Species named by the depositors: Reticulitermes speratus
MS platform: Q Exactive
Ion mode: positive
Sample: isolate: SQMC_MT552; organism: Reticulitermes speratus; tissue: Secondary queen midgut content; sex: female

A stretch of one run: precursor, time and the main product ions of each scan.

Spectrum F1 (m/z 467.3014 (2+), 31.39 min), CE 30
strong (>30%): 89.061 133.086
medium (5-30%): 73.029 80.055 87.045 91.590 102.068 107.071 124.081 149.118 155.099 177.112 221.138
weak (<5%): 87.081 90.064 134.090

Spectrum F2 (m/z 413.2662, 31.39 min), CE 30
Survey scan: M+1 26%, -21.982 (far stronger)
strong (>30%): 226.967 251.003 269.015 311.061 413.267
medium (5-30%): 56.914 66.032 90.978 149.836 175.005

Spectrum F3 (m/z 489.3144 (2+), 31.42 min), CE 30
strong (>30%): 89.060 133.086 206.191
medium (5-30%): 73.029 80.056 87.045 91.589 91.595 102.068 124.081 149.117 155.099 175.096 177.113 221.139 327.252 660.111 699.500
weak (<5%): 134.089 151.646 179.469 199.126 235.986 355.221 757.540 773.283

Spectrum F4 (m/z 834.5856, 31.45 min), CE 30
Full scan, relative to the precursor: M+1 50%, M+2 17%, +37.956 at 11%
strong (>30%): 184.074
medium (5-30%): 86.097

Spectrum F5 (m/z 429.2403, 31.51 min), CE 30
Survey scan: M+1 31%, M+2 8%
strong (>30%): 52.080 146.120 162.858 327.079 328.076

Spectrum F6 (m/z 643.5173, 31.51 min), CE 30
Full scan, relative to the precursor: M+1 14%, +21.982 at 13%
strong (>30%): 234.222
medium (5-30%): 77.104 95.086 110.976 206.190 235.226 451.196 500.482 501.486 621.869

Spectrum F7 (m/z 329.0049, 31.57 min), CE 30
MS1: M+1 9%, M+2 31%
strong (>30%): 98.985
medium (5-30%): 159.042 174.992 184.970

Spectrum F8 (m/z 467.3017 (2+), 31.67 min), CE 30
strong (>30%): 89.061 133.086
medium (5-30%): 73.029 80.055 87.045 91.591 102.068 124.082 149.118 155.099 177.113 221.139
weak (<5%): 91.597 107.071 131.070 146.095 199.125 203.128 239.150 272.614 558.425

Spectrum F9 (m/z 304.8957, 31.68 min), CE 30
strong (>30%): 69.071 111.117
medium (5-30%): 112.121 199.169

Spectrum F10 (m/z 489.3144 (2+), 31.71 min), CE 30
strong (>30%): 89.061 133.086 177.113
medium (5-30%): 73.029 80.055 87.045 90.064 91.592 102.068 124.081 134.089 146.094 149.117 155.099 199.127 221.139 327.256
weak (<5%): 153.127 363.593 876.642

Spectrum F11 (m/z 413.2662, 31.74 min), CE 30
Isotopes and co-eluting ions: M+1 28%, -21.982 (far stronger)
strong (>30%): 183.159 226.967 251.004 269.015 311.061 413.265
medium (5-30%): 66.027 90.978 301.139

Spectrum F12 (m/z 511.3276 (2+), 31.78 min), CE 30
strong (>30%): 89.061 91.593 133.086
medium (5-30%): 73.029 87.044 89.066 90.845 101.298 109.933 142.028 149.118 155.099 162.836 177.113 197.356 224.979 424.678

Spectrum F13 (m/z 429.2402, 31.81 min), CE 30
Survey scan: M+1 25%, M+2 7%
strong (>30%): 91.590 91.596 180.454
medium (5-30%): 51.512 91.828 100.323 131.727 179.344 190.425 206.103 244.481 272.688 326.817

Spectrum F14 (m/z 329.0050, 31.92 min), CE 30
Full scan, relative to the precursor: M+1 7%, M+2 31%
strong (>30%): 98.985
medium (5-30%): 159.042 174.993 184.970 227.017

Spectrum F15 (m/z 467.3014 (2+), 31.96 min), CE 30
strong (>30%): 89.061 133.086
medium (5-30%): 73.029 80.055 87.045 91.594 102.068 124.082 149.118 177.113 221.139 283.178
weak (<5%): 73.066 134.090 199.127 243.151 274.121 882.131

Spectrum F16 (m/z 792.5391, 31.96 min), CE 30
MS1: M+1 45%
strong (>30%): 69.900 227.128 297.031 493.389

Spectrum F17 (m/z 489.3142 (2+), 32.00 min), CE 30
strong (>30%): 89.061 133.086
medium (5-30%): 73.029 80.055 87.045 91.595 102.068 124.081 134.090 149.118 155.100 177.112 221.139 327.253
weak (<5%): 107.071 131.072 199.126 813.138

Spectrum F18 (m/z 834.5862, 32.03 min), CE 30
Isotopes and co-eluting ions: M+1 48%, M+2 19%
strong (>30%): 184.074
medium (5-30%): 86.097

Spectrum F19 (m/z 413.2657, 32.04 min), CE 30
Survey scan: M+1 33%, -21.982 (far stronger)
strong (>30%): 226.968 251.004 269.015 301.141 311.061 413.271
medium (5-30%): 76.918 91.939 99.120 103.041 118.148 201.923 387.408

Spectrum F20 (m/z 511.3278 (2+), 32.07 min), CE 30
strong (>30%): 89.061 133.086
medium (5-30%): 73.029 76.350 77.619 81.022 87.045 91.591 101.153 101.740 102.068 114.126 124.081 148.152 149.118 155.099 155.581 177.113 214.026 221.141 336.233 498.790 521.037 880.549 884.645

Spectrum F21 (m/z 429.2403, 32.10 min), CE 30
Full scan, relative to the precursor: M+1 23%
strong (>30%): 57.013 86.013 90.978 167.819 211.064 230.888 347.179 407.889

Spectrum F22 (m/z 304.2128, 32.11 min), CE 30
strong (>30%): 69.071 111.117
medium (5-30%): 112.121 199.170

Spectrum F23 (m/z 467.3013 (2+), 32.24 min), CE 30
strong (>30%): 89.061 133.086 177.112
medium (5-30%): 73.029 80.055 87.045 91.591 102.068 149.118 155.100 175.097 221.139
weak (<5%): 124.081 199.126

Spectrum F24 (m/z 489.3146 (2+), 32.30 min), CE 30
strong (>30%): 89.061 133.086
medium (5-30%): 73.029 80.055 87.044 91.593 102.068 107.071 124.081 149.117 155.099 177.113 199.126 221.138 239.150 327.254
weak (<5%): 164.105 174.961 192.946 283.176 901.955

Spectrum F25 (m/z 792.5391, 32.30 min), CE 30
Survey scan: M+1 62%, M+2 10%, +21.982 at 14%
strong (>30%): 69.071 95.086 97.102 109.102 121.102 154.143 167.841 167.992 227.128 493.388 531.070 769.223
medium (5-30%): 55.055 57.024

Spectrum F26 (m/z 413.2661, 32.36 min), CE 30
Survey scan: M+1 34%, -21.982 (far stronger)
strong (>30%): 226.967 251.004 269.014 413.267
medium (5-30%): 106.044 133.932 228.165 311.062

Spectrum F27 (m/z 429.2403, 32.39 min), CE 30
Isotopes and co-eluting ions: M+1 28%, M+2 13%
strong (>30%): 283.031 327.078 368.390 369.393
medium (5-30%): 62.025 94.004 182.167

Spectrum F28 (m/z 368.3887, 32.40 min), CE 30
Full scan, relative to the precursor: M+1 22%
strong (>30%): 368.388
medium (5-30%): 76.023 102.859 134.973 138.146 254.780 327.079

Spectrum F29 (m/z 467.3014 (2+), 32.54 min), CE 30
strong (>30%): 89.061 133.086
medium (5-30%): 73.029 80.055 87.045 91.592 102.068 124.081 149.118 177.112 199.126 712.386
weak (<5%): 134.089 221.138

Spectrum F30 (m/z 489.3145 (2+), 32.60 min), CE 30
strong (>30%): 89.061 91.592 133.086 177.112
medium (5-30%): 73.029 73.066 80.055 87.045 102.068 134.090 149.118 155.100 199.125 221.138 327.254 606.411 912.863
weak (<5%): 78.924 81.453 113.947 120.703 146.093 181.388 337.935 396.599 542.080

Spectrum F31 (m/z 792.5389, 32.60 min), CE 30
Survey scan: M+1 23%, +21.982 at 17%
strong (>30%): 109.102 133.974 180.852 219.079 282.054

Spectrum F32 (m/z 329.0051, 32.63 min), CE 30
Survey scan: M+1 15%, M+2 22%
strong (>30%): 98.985
medium (5-30%): 159.042 174.993 184.970
weak (<5%): 176.989

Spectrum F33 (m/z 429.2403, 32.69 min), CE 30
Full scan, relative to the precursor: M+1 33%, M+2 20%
strong (>30%): 81.030 90.093 90.977 99.962 327.080 393.190

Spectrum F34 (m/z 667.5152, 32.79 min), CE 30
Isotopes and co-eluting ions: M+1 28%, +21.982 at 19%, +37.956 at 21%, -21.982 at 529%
strong (>30%): 148.014 542.490 560.500 561.506
medium (5-30%): 357.965 493.278

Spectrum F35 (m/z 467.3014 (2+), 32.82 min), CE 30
strong (>30%): 89.061 133.086 177.113
medium (5-30%): 73.029 80.056 87.045 91.594 102.068 124.081 149.118 155.099 221.138
weak (<5%): 107.071 178.116 362.209

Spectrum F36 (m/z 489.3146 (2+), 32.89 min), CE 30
strong (>30%): 89.061 133.086
medium (5-30%): 73.029 80.055 87.045 91.593 102.068 131.071 149.118 155.099 177.113 221.138 265.165 327.253
weak (<5%): 107.071 115.076 175.097 257.096 283.177

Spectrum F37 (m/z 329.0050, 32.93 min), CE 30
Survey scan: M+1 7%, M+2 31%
strong (>30%): 98.985
medium (5-30%): 159.042 174.992 176.990 184.970

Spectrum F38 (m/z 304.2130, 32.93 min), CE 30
strong (>30%): 111.117
medium (5-30%): 69.071 112.121 199.170

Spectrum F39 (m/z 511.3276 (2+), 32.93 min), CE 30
strong (>30%): 89.060 91.592 133.086
medium (5-30%): 86.311 87.045 91.762 149.118 169.876 177.112 205.424 215.042 215.105 229.142 244.947 403.471 461.064 461.464 674.386 762.149

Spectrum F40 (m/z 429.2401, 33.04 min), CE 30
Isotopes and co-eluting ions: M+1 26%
strong (>30%): 91.592
medium (5-30%): 52.491 54.413 76.707 114.445 203.128 277.834

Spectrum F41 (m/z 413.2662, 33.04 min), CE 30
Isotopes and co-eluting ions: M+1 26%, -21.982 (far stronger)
strong (>30%): 251.004 269.014 311.062
medium (5-30%): 58.927 67.922 111.048 117.922

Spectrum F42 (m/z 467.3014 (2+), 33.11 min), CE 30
strong (>30%): 89.061 133.086
medium (5-30%): 73.029 80.055 87.045 91.593 102.068 124.081 131.071 146.094 149.118 155.100 177.113 199.126 221.139

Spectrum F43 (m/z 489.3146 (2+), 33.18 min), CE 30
strong (>30%): 89.061 133.086
medium (5-30%): 73.029 80.055 87.045 91.591 91.596 102.068 107.071 124.081 131.071 134.090 146.094 149.118 155.100 175.096 177.113 221.139 327.254
weak (<5%): 90.064 93.457 117.091 203.400 207.599 265.159 401.050

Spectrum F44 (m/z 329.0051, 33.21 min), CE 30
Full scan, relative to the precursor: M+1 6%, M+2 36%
strong (>30%): 98.985
medium (5-30%): 159.042 174.993 184.970
weak (<5%): 176.989

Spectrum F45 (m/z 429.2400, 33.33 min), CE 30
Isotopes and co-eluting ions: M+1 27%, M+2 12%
strong (>30%): 69.031 96.859 201.149 327.081 397.059

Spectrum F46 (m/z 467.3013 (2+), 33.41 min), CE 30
strong (>30%): 89.061 133.086 177.113
medium (5-30%): 73.029 80.055 87.045 90.064 102.068 124.081 131.070 149.118 155.100 164.105 199.126 221.139
weak (<5%): 91.594 107.071 240.890

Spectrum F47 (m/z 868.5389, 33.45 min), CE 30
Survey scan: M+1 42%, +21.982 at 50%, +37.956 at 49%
strong (>30%): 86.097 413.258 502.328 504.344 586.282 588.295 602.534
medium (5-30%): 95.086 109.102 775.754

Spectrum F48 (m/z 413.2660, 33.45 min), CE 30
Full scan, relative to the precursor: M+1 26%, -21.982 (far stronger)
strong (>30%): 251.004 269.014 311.062 413.266
medium (5-30%): 51.940 52.018

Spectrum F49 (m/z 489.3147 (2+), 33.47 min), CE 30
strong (>30%): 89.061 133.086
medium (5-30%): 73.029 80.055 87.045 91.595 102.068 134.090 149.118 177.113 221.139 327.254 510.372 892.131
weak (<5%): 70.712 74.915 90.064 104.617 112.413 128.710 133.944 244.369 355.073 393.238 504.315 650.594 699.619 786.068

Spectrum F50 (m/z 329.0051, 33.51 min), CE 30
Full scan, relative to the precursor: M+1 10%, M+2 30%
strong (>30%): 98.985
medium (5-30%): 159.042 174.993 176.990 184.970

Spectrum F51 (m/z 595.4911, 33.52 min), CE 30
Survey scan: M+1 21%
strong (>30%): 595.490
medium (5-30%): 63.048 115.037 258.904 265.292 309.240 469.272 474.178
